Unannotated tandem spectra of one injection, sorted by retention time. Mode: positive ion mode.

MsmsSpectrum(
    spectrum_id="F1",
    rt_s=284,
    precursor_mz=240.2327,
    productMz=[240.230, 223.141, 221.162, 205.121, 198.992, 198.115, 185.104, 181.091, 179.146, 165.166, 163.070, 159.093, 149.129, 141.091, 137.092, 132.867, 127.095, 122.013],
    ab=[1.00, 0.12, 0.11, 0.16, 0.13, 0.18, 0.04, 0.15, 0.14, 0.14, 0.11, 0.12, 0.11, 0.12, 0.15, 0.02, 0.05, 0.20]
)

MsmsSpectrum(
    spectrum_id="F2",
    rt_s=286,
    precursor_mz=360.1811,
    productMz=[358.265, 307.223, 301.212, 301.097, 295.197, 284.818, 242.087, 205.158, 201.107, 199.130, 186.133, 163.076, 156.106, 149.134, 139.075, 119.082, 105.036, 95.084],
    ab=[0.32, 0.32, 0.38, 0.29, 0.51, 0.42, 0.37, 0.30, 0.50, 0.42, 0.32, 1.00, 0.31, 0.47, 0.36, 0.38, 0.36, 0.42]
)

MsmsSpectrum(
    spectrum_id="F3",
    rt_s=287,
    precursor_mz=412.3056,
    productMz=[412.307, 407.878, 396.272, 396.227, 393.260, 379.253, 378.284, 264.164, 251.193, 229.141, 226.216, 207.145, 198.076, 173.162, 145.105, 143.091, 109.046, 99.080],
    ab=[1.00, 0.21, 0.22, 0.22, 0.23, 0.45, 0.21, 0.23, 0.23, 0.22, 0.26, 0.29, 0.22, 0.24, 0.22, 0.24, 0.34, 0.21]
)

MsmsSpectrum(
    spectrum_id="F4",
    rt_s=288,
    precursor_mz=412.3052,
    productMz=[412.309, 410.278, 395.246, 379.239, 375.247, 366.241, 297.219, 285.173, 261.959, 151.117, 143.105, 135.115, 121.153, 109.106, 109.070, 101.088, 100.081, 97.104],
    ab=[1.00, 0.25, 0.22, 0.20, 0.24, 0.20, 0.20, 0.19, 0.20, 0.21, 0.20, 0.24, 0.21, 0.26, 0.21, 0.23, 0.21, 0.20]
)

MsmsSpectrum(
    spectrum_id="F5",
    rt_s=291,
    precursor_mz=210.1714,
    productMz=[195.133, 179.053, 175.090, 149.062, 125.064, 102.041, 100.099],
    ab=[0.27, 0.20, 1.00, 0.56, 0.52, 0.04, 0.37]
)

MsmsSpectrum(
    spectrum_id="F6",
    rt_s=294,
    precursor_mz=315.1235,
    productMz=[310.080, 283.307, 281.245, 281.179, 280.263, 279.226, 272.940, 250.257, 236.124, 225.195, 214.218, 175.093, 165.132, 149.056, 114.091, 110.107, 97.063, 85.102],
    ab=[0.87, 0.64, 0.76, 0.74, 0.70, 0.80, 0.67, 0.99, 0.76, 0.80, 1.00, 0.66, 0.83, 0.64, 0.96, 0.86, 0.63, 0.63]
)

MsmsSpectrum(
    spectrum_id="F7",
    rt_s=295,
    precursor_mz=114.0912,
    productMz=[114.093, 104.829, 89.276],
    ab=[1.00, 0.10, 0.03]
)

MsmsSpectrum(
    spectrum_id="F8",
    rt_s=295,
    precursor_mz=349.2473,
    productMz=[349.252, 337.178, 333.200, 332.182, 331.106, 313.197, 296.205, 289.246, 289.218, 287.188, 215.155, 210.154, 171.099, 167.149, 147.119, 125.099, 95.087, 82.077],
    ab=[1.00, 0.40, 0.40, 0.47, 0.40, 0.39, 0.39, 0.47, 0.72, 0.46, 0.56, 0.40, 0.52, 0.58, 0.40, 0.44, 0.51, 0.41]
)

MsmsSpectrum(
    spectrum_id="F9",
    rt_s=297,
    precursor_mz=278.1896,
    productMz=[257.882, 257.199, 233.129, 218.107, 204.092, 203.082, 190.007, 189.011, 180.092, 173.133, 167.083, 163.026, 151.146, 150.024, 90.973, 83.086],
    ab=[0.90, 1.00, 0.64, 0.29, 0.72, 0.72, 0.61, 0.86, 0.92, 0.61, 0.71, 0.54, 0.61, 0.17, 0.60, 0.78]
)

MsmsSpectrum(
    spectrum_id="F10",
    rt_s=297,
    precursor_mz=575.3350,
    productMz=[573.257, 537.357, 493.048, 450.190, 347.877, 340.219, 269.173, 227.119, 207.136, 177.124, 167.098, 146.094, 141.091, 133.105, 127.077, 125.093, 120.088, 93.067],
    ab=[0.46, 0.37, 0.40, 0.38, 0.38, 0.38, 0.48, 0.38, 0.40, 0.40, 0.39, 1.00, 0.42, 0.36, 0.43, 0.44, 0.43, 0.38]
)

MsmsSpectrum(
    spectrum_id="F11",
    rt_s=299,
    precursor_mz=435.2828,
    productMz=[435.283, 433.148, 418.700, 418.115, 417.229, 404.104, 403.101, 360.079, 329.134, 323.221, 302.071, 274.035, 235.104, 211.025, 141.127, 110.096, 104.072, 99.081],
    ab=[1.00, 0.40, 0.28, 0.32, 0.42, 0.28, 0.46, 0.28, 0.33, 0.29, 0.27, 0.34, 0.29, 0.28, 0.27, 0.40, 0.39, 0.35]
)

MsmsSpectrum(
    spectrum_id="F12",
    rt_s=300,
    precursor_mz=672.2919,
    productMz=[672.285, 669.855, 634.289, 632.528, 587.304, 507.288, 455.117, 393.154, 375.189, 334.199, 316.296, 316.176, 263.150, 220.170, 214.214, 177.111, 175.093, 157.096],
    ab=[1.00, 0.17, 0.20, 0.17, 0.15, 0.19, 0.15, 0.17, 0.17, 0.20, 0.17, 0.18, 0.17, 0.20, 0.15, 0.16, 0.15, 0.15]
)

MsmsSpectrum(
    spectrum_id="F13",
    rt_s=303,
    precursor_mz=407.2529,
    productMz=[407.251, 405.184, 391.359, 390.160, 371.276, 336.190, 325.208, 312.184, 287.228, 270.123, 250.114, 239.173, 220.934, 217.116, 215.090, 140.066, 101.056, 83.082],
    ab=[1.00, 0.27, 0.26, 0.39, 0.29, 0.33, 0.35, 0.26, 0.28, 0.39, 0.31, 0.34, 0.35, 0.30, 0.29, 0.28, 0.42, 0.29]
)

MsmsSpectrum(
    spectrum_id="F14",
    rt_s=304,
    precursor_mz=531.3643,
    productMz=[531.371, 529.357, 523.694, 522.866, 507.509, 477.316, 449.225, 423.211, 387.241, 357.220, 309.181, 291.119, 244.080, 189.096, 138.104, 127.084, 121.101, 110.094],
    ab=[1.00, 0.40, 0.59, 0.45, 0.42, 0.39, 0.40, 0.42, 0.46, 0.43, 0.48, 0.39, 0.40, 0.40, 0.47, 0.56, 0.41, 0.54]
)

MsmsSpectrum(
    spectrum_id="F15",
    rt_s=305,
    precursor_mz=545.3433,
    productMz=[545.348, 543.326, 475.294, 405.229, 363.227, 356.251, 299.196, 298.145, 289.118, 245.131, 183.117, 151.112, 146.098, 133.062, 118.049, 99.040, 89.057, 80.053],
    ab=[0.72, 1.00, 0.64, 0.47, 0.46, 0.45, 0.50, 0.56, 0.47, 0.45, 0.67, 0.58, 0.52, 0.52, 0.56, 0.57, 0.89, 0.54]
)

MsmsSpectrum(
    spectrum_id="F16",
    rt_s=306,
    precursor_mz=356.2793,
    productMz=[356.274, 338.227, 337.251, 335.210, 327.197, 319.224, 297.205, 291.231, 269.114, 249.219, 226.082, 193.047, 180.831, 179.104, 169.079, 154.130, 153.096, 93.069],
    ab=[1.00, 0.51, 0.26, 0.29, 0.24, 0.27, 0.35, 0.26, 0.26, 0.29, 0.27, 0.43, 0.23, 0.33, 0.35, 0.33, 0.40, 0.31]
)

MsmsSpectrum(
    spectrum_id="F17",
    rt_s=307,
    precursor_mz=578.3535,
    productMz=[578.346, 576.344, 576.303, 575.385, 575.371, 575.356, 539.654, 525.360, 497.286, 401.217, 361.160, 321.198, 314.930, 282.217, 226.162, 177.111, 149.137, 123.045],
    ab=[0.88, 0.91, 0.40, 0.52, 0.42, 0.45, 0.45, 0.49, 0.45, 0.50, 0.43, 0.47, 0.66, 0.42, 0.50, 0.50, 0.71, 1.00]
)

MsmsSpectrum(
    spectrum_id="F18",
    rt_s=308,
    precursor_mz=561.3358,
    productMz=[561.334, 559.339, 544.393, 541.281, 444.895, 403.230, 387.233, 373.201, 288.176, 264.196, 200.923, 177.053, 161.101, 143.108, 133.085, 131.050, 109.064, 91.054],
    ab=[0.84, 0.64, 0.65, 0.54, 0.69, 0.54, 0.54, 0.52, 0.60, 0.58, 0.63, 0.52, 0.55, 1.00, 0.63, 0.62, 0.56, 0.59]
)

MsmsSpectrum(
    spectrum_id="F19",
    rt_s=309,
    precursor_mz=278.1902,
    productMz=[262.068, 261.235, 261.190, 261.168, 235.181, 233.133, 226.964, 193.088, 189.130, 183.130, 179.087, 173.128, 172.076, 124.085, 121.099, 119.090],
    ab=[0.81, 0.97, 0.32, 0.69, 0.93, 0.47, 0.08, 0.83, 0.46, 0.44, 0.47, 0.63, 0.49, 0.24, 0.90, 1.00]
)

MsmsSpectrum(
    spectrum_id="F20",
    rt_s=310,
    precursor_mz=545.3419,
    productMz=[543.286, 529.337, 509.382, 475.017, 331.092, 303.209, 294.210, 292.226, 259.097, 251.162, 243.186, 216.171, 181.120, 179.103, 175.148, 161.136, 123.038, 91.054],
    ab=[0.75, 0.67, 0.76, 0.70, 0.64, 0.80, 0.67, 0.78, 0.78, 0.65, 0.77, 1.00, 0.76, 0.64, 0.65, 0.83, 0.75, 0.76]
)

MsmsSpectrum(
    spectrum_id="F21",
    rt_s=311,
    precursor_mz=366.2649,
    productMz=[366.269, 358.291, 348.249, 347.284, 347.243, 330.224, 329.181, 322.200, 314.136, 306.241, 264.158, 191.105, 175.135, 157.069, 151.036, 144.058, 135.116, 101.056],
    ab=[1.00, 0.29, 0.72, 0.28, 0.34, 0.32, 0.34, 0.33, 0.29, 0.31, 0.28, 0.32, 0.34, 0.28, 0.29, 0.29, 0.41, 0.27]
)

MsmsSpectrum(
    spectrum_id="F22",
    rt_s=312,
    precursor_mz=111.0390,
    productMz=[99.527, 90.524, 74.973],
    ab=[0.18, 1.00, 0.44]
)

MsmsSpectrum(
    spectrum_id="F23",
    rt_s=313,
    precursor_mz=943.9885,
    productMz=[943.994, 941.496, 886.126, 815.015, 809.214, 809.152, 683.242, 665.525, 582.285, 547.356, 525.661, 523.257, 494.214, 493.295, 437.143, 247.214, 168.101, 84.080],
    ab=[1.00, 0.45, 0.60, 0.45, 0.42, 0.46, 0.43, 0.43, 0.42, 0.40, 0.48, 0.46, 0.50, 0.41, 0.40, 0.46, 0.57, 0.46]
)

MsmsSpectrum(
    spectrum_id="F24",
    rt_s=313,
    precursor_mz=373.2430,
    productMz=[371.164, 356.273, 332.265, 321.249, 314.323, 314.210, 313.213, 313.115, 290.888, 263.234, 201.039, 181.123, 167.105, 163.075, 159.118, 143.065, 134.057, 82.944],
    ab=[0.24, 0.24, 0.29, 0.22, 0.24, 0.31, 1.00, 0.22, 0.23, 0.23, 0.24, 0.24, 0.30, 0.25, 0.24, 0.39, 0.30, 0.29]
)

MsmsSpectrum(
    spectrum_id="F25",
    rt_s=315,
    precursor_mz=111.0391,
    productMz=[111.039, 100.085, 99.016, 98.988, 96.008, 93.000, 88.026, 79.014],
    ab=[1.00, 0.24, 0.49, 0.44, 0.60, 0.52, 0.82, 0.80]
)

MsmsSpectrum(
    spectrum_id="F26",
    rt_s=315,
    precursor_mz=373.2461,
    productMz=[373.250, 368.145, 355.235, 331.229, 314.210, 313.208, 297.287, 281.219, 274.087, 254.243, 251.108, 244.219, 220.111, 206.127, 149.129, 141.093, 129.058, 111.014],
    ab=[0.50, 0.32, 0.25, 0.42, 0.26, 1.00, 0.41, 0.32, 0.29, 0.26, 0.33, 0.26, 0.28, 0.31, 0.27, 0.29, 0.28, 0.28]
)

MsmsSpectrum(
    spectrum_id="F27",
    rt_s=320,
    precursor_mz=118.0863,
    productMz=[118.085, 106.973, 100.027],
    ab=[1.00, 0.05, 0.16]
)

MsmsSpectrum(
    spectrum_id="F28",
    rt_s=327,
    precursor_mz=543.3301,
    productMz=[543.327, 525.329, 523.348, 509.309, 489.363, 470.345, 437.197, 389.191, 351.688, 351.256, 259.936, 233.155, 199.132, 181.123, 177.114, 172.094, 109.062, 82.002],
    ab=[0.63, 0.62, 0.68, 0.65, 0.91, 0.65, 0.61, 0.74, 0.73, 0.72, 0.69, 1.00, 0.60, 0.73, 0.62, 0.63, 0.60, 0.59]
)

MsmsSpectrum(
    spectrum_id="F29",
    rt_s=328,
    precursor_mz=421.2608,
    productMz=[421.265, 387.208, 337.058, 312.195, 304.106, 300.990, 283.156, 257.065, 227.129, 210.965, 203.147, 183.132, 139.112, 135.113, 127.142, 125.095, 107.045, 95.089],
    ab=[1.00, 0.50, 0.59, 0.42, 0.42, 0.45, 0.48, 0.45, 0.45, 0.49, 0.43, 0.43, 0.50, 0.42, 0.42, 0.41, 0.46, 0.58]
)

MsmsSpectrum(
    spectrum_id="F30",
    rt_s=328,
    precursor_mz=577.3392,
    productMz=[577.344, 577.335, 575.604, 575.320, 557.330, 459.360, 387.186, 359.218, 313.154, 301.101, 281.133, 279.037, 259.036, 245.137, 238.113, 222.097, 211.141, 95.086],
    ab=[0.60, 0.60, 0.52, 1.00, 0.70, 0.54, 0.46, 0.61, 0.46, 0.42, 0.52, 0.43, 0.49, 0.51, 0.49, 0.48, 0.44, 0.50]
)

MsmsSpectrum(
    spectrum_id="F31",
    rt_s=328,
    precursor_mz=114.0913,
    productMz=[114.092, 114.072],
    ab=[1.00, 0.18]
)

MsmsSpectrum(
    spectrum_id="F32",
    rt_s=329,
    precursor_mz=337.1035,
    productMz=[337.101, 335.269, 320.098, 319.927, 319.210, 310.154, 281.073, 277.107, 276.092, 264.989, 205.158, 181.037, 173.131, 152.077, 142.960, 133.096, 127.057, 120.077],
    ab=[1.00, 0.20, 0.30, 0.20, 0.24, 0.33, 0.22, 0.25, 0.23, 0.20, 0.22, 0.22, 0.22, 0.23, 0.25, 0.33, 0.26, 0.20]
)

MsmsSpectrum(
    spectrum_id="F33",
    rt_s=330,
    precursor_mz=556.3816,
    productMz=[554.409, 553.429, 536.321, 536.284, 526.400, 523.358, 496.015, 293.185, 273.158, 265.225, 237.145, 236.172, 205.164, 192.112, 189.085, 183.111, 143.109, 100.115],
    ab=[0.52, 0.52, 0.50, 0.44, 0.48, 0.97, 0.47, 0.46, 0.46, 0.58, 0.61, 0.48, 0.50, 0.44, 0.44, 0.60, 1.00, 0.60]
)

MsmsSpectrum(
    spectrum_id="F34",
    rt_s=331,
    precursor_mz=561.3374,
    productMz=[561.333, 546.395, 545.383, 524.368, 495.298, 487.753, 486.239, 445.251, 409.273, 345.199, 337.098, 323.232, 296.223, 223.097, 195.052, 167.108, 109.025, 87.046],
    ab=[0.71, 0.38, 0.51, 0.55, 0.38, 0.48, 0.47, 0.37, 0.58, 1.00, 0.40, 0.44, 0.36, 0.38, 0.46, 0.49, 0.36, 0.45]
)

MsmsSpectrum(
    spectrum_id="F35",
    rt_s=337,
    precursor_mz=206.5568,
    productMz=[204.054, 203.014, 197.006, 195.048, 105.033],
    ab=[0.69, 0.05, 0.80, 1.00, 0.56]
)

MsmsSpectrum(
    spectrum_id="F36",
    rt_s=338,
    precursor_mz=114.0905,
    productMz=[114.092, 110.136],
    ab=[1.00, 0.23]
)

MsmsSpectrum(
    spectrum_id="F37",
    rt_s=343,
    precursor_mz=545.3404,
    productMz=[545.344, 438.021, 422.145, 372.227, 361.198, 319.185, 283.186, 275.125, 232.215, 227.123, 225.111, 197.118, 183.097, 161.093, 161.020, 156.116, 135.116, 135.081],
    ab=[1.00, 0.47, 0.45, 0.47, 0.46, 0.49, 0.45, 0.51, 0.55, 0.48, 0.50, 0.56, 0.50, 0.50, 0.61, 0.50, 0.51, 0.50]
)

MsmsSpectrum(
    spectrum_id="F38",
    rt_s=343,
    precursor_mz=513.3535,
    productMz=[511.352, 495.408, 477.290, 453.292, 430.271, 406.226, 361.202, 343.240, 319.153, 308.182, 269.121, 257.825, 243.075, 224.921, 223.132, 174.095, 135.127, 135.039],
    ab=[0.93, 1.00, 0.68, 0.90, 0.93, 0.68, 0.72, 0.74, 0.77, 0.87, 0.67, 0.75, 0.72, 0.71, 0.72, 0.88, 0.84, 0.84]
)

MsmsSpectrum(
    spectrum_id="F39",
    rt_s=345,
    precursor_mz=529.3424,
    productMz=[527.333, 507.525, 492.298, 485.301, 457.291, 453.444, 448.298, 393.241, 386.283, 321.112, 317.177, 249.147, 243.152, 219.139, 133.101, 125.097, 108.089, 80.053],
    ab=[1.00, 0.96, 0.76, 0.73, 0.85, 0.87, 0.75, 0.80, 0.85, 0.84, 0.75, 0.91, 0.72, 0.72, 0.88, 0.97, 0.84, 1.00]
)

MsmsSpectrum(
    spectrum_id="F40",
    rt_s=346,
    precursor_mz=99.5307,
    productMz=[97.030, 88.020, 87.991],
    ab=[1.00, 0.31, 0.39]
)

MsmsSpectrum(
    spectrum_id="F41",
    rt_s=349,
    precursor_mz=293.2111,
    productMz=[293.208, 291.241, 291.194, 277.213, 257.247, 256.133, 250.227, 223.135, 163.034, 161.131, 155.117, 153.125, 151.110, 149.131, 115.055, 99.042, 95.047],
    ab=[1.00, 0.42, 0.25, 0.10, 0.33, 0.28, 0.14, 0.31, 0.34, 0.35, 0.33, 0.31, 0.25, 0.38, 0.31, 0.51, 0.32]
)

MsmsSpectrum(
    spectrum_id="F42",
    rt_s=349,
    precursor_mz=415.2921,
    productMz=[397.158, 356.259, 355.332, 355.257, 255.046, 242.204, 239.124, 222.984, 207.145, 201.140, 201.050, 192.104, 183.138, 170.987, 153.125, 127.113, 112.119, 99.040],
    ab=[0.62, 0.60, 0.73, 1.00, 0.56, 0.50, 0.66, 0.56, 0.64, 0.58, 0.64, 0.58, 0.53, 0.71, 0.62, 0.58, 0.50, 0.55]
)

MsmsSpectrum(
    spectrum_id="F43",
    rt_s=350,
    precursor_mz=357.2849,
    productMz=[355.295, 340.369, 332.220, 322.307, 314.281, 297.259, 293.212, 290.282, 266.275, 240.247, 232.075, 228.230, 183.100, 148.112, 121.101, 114.066, 110.099, 109.102],
    ab=[0.29, 0.29, 0.35, 1.00, 0.29, 0.45, 0.34, 0.31, 0.30, 0.25, 0.37, 0.25, 0.33, 0.25, 0.30, 0.31, 0.26, 0.32]
)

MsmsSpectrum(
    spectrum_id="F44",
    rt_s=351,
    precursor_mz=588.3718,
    productMz=[573.322, 529.318, 481.970, 415.242, 315.233, 315.191, 247.167, 231.140, 225.150, 201.123, 180.105, 177.108, 175.085, 153.125, 125.099, 107.089, 95.087, 95.053],
    ab=[0.47, 0.47, 0.50, 0.45, 1.00, 0.49, 0.48, 0.62, 0.53, 0.49, 0.46, 0.47, 0.55, 0.46, 0.56, 0.60, 0.44, 0.56]
)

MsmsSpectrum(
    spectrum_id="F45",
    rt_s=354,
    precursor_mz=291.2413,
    productMz=[291.244, 283.163, 237.223, 237.151, 218.104, 211.210, 203.093, 187.928, 171.169, 150.134, 149.132, 143.103, 141.101, 127.167, 124.125, 123.113, 115.085, 109.100],
    ab=[1.00, 0.45, 0.60, 0.50, 0.51, 0.50, 0.69, 0.66, 0.46, 0.53, 0.54, 0.58, 0.55, 0.48, 0.54, 0.53, 0.44, 0.62]
)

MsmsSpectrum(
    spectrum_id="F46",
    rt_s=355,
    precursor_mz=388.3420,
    productMz=[388.344, 386.328, 371.169, 365.176, 337.277, 323.318, 289.250, 270.246, 269.247, 268.059, 243.968, 203.178, 195.169, 176.157, 164.107, 129.048, 121.105, 111.117],
    ab=[0.92, 0.45, 0.22, 0.40, 0.24, 0.26, 0.23, 0.41, 1.00, 0.28, 0.25, 0.26, 0.22, 0.27, 0.23, 0.27, 0.21, 0.21]
)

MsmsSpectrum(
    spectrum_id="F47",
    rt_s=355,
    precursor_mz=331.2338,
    productMz=[329.207, 295.224, 272.133, 239.237, 211.132, 209.118, 203.173, 189.137, 183.130, 174.898, 161.137, 149.130, 149.060, 139.110, 124.019, 121.099, 109.061, 99.115],
    ab=[0.26, 0.28, 0.37, 0.27, 0.25, 0.22, 0.23, 0.31, 0.32, 0.34, 0.29, 0.26, 1.00, 0.28, 0.22, 0.24, 0.32, 0.29]
)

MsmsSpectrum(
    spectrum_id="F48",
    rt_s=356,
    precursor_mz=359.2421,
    productMz=[359.242, 343.217, 325.323, 322.303, 314.877, 313.221, 299.267, 283.240, 231.210, 218.160, 217.142, 203.105, 199.127, 163.079, 156.992, 154.118, 153.108, 150.134],
    ab=[0.34, 0.36, 0.40, 0.29, 0.30, 0.40, 0.40, 0.29, 0.30, 0.37, 0.61, 0.31, 0.29, 1.00, 0.29, 0.35, 0.41, 0.31]
)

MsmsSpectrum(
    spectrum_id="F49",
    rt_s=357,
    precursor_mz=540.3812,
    productMz=[523.389, 490.355, 488.354, 425.222, 389.674, 355.156, 329.264, 309.174, 273.177, 193.116, 173.118, 153.129, 153.091, 128.074, 125.097, 121.103, 107.087, 81.069],
    ab=[0.49, 0.48, 0.44, 0.47, 0.47, 0.58, 0.60, 0.47, 0.51, 0.47, 0.44, 0.43, 0.47, 0.43, 0.76, 0.60, 1.00, 0.45]
)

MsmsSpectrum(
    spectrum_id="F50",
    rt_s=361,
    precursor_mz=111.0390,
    productMz=[106.011, 99.964, 97.034, 96.011, 88.020, 78.961],
    ab=[0.95, 0.24, 0.82, 1.00, 0.24, 0.07]
)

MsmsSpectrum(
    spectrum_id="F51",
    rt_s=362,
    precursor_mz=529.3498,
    productMz=[529.351, 495.262, 472.300, 447.095, 445.256, 395.472, 393.253, 325.140, 279.189, 198.062, 191.105, 183.095, 179.105, 177.085, 161.141, 147.114, 100.121, 81.074],
    ab=[1.00, 0.42, 0.41, 0.42, 0.42, 0.44, 0.39, 0.39, 0.42, 0.44, 0.40, 0.56, 0.42, 0.46, 0.39, 0.46, 0.51, 0.54]
)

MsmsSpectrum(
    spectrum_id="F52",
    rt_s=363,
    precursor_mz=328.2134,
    productMz=[326.230, 313.158, 312.233, 310.308, 293.206, 290.272, 290.130, 282.147, 281.226, 268.909, 248.257, 233.038, 232.229, 231.235, 227.192, 215.023, 197.162, 169.193],
    ab=[0.43, 0.32, 0.43, 0.45, 0.45, 0.30, 0.41, 0.37, 0.57, 0.39, 0.48, 0.35, 0.31, 1.00, 0.34, 0.38, 0.47, 0.63]
)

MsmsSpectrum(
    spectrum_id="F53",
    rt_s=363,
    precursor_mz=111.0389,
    productMz=[100.956, 100.031, 99.010, 97.038, 87.003],
    ab=[0.92, 1.00, 0.15, 0.72, 0.41]
)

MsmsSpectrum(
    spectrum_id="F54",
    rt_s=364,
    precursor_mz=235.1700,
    productMz=[235.172, 217.148, 182.993, 179.106, 176.057, 173.131, 157.099, 137.087, 133.152],
    ab=[1.00, 0.15, 0.22, 0.24, 0.19, 0.18, 0.27, 0.06, 0.26]
)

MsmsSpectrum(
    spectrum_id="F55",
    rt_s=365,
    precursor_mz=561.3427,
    productMz=[559.410, 559.253, 528.861, 523.471, 505.356, 477.299, 409.361, 360.232, 359.210, 345.206, 343.195, 339.251, 315.113, 267.155, 221.141, 218.971, 191.105, 175.114],
    ab=[0.50, 0.50, 0.55, 0.49, 0.45, 0.54, 0.56, 0.46, 0.47, 1.00, 0.49, 0.52, 0.45, 0.45, 0.59, 0.45, 0.49, 0.50]
)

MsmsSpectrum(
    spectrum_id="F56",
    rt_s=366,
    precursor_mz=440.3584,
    productMz=[440.361, 424.333, 423.408, 423.330, 399.196, 331.055, 327.190, 319.220, 283.181, 199.189, 195.111, 172.164, 142.094, 141.166, 134.089, 133.086, 101.058, 83.048],
    ab=[0.53, 0.92, 0.27, 1.00, 0.30, 0.49, 0.32, 0.27, 0.48, 0.29, 0.27, 0.32, 0.28, 0.28, 0.26, 0.60, 0.27, 0.27]
)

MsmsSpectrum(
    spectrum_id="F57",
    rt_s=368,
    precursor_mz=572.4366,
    productMz=[572.438, 556.403, 555.410, 537.343, 511.389, 472.187, 372.180, 371.172, 365.138, 327.208, 318.191, 276.224, 231.125, 229.219, 175.101, 133.084, 119.084, 91.049],
    ab=[1.00, 0.23, 0.22, 0.14, 0.13, 0.14, 0.16, 0.15, 0.13, 0.15, 0.13, 0.14, 0.15, 0.25, 0.15, 0.16, 0.18, 0.14]
)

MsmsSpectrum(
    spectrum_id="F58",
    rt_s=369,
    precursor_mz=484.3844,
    productMz=[484.378, 468.361, 467.405, 467.353, 429.319, 405.228, 327.229, 283.166, 273.249, 238.058, 196.131, 185.115, 179.146, 159.121, 151.115, 141.169, 101.060, 89.060],
    ab=[0.51, 0.42, 0.40, 1.00, 0.44, 0.46, 0.67, 0.39, 0.41, 0.53, 0.41, 0.46, 0.43, 0.50, 0.43, 0.40, 0.39, 0.42]
)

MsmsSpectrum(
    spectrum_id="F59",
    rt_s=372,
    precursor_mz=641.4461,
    productMz=[641.445, 623.515, 487.221, 462.347, 422.202, 316.293, 279.176, 271.255, 271.101, 231.131, 221.088, 211.138, 195.122, 155.146, 137.154, 137.129, 133.087, 113.059],
    ab=[0.48, 0.49, 0.52, 0.51, 0.52, 0.58, 0.48, 0.49, 0.49, 0.56, 0.70, 0.48, 0.49, 0.54, 0.49, 1.00, 0.64, 0.47]
)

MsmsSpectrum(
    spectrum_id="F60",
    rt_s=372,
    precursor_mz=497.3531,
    productMz=[497.359, 495.344, 486.835, 482.378, 445.281, 381.313, 378.349, 365.225, 333.171, 317.007, 309.230, 308.933, 243.158, 191.055, 149.129, 143.105, 125.090, 115.109],
    ab=[1.00, 0.75, 0.33, 0.28, 0.33, 0.35, 0.33, 0.27, 0.33, 0.32, 0.28, 0.35, 0.32, 0.25, 0.31, 0.29, 0.37, 0.28]
)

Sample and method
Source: Homo sapiens
Mass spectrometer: maXis
Study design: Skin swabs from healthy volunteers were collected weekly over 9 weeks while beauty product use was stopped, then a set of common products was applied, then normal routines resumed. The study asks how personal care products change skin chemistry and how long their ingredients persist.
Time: week 9
Treatment: personal products resumed
Method: C18 positive ESI, maXis Q-TOF
Material: skin swab, Arm
Clinical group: healthy
Data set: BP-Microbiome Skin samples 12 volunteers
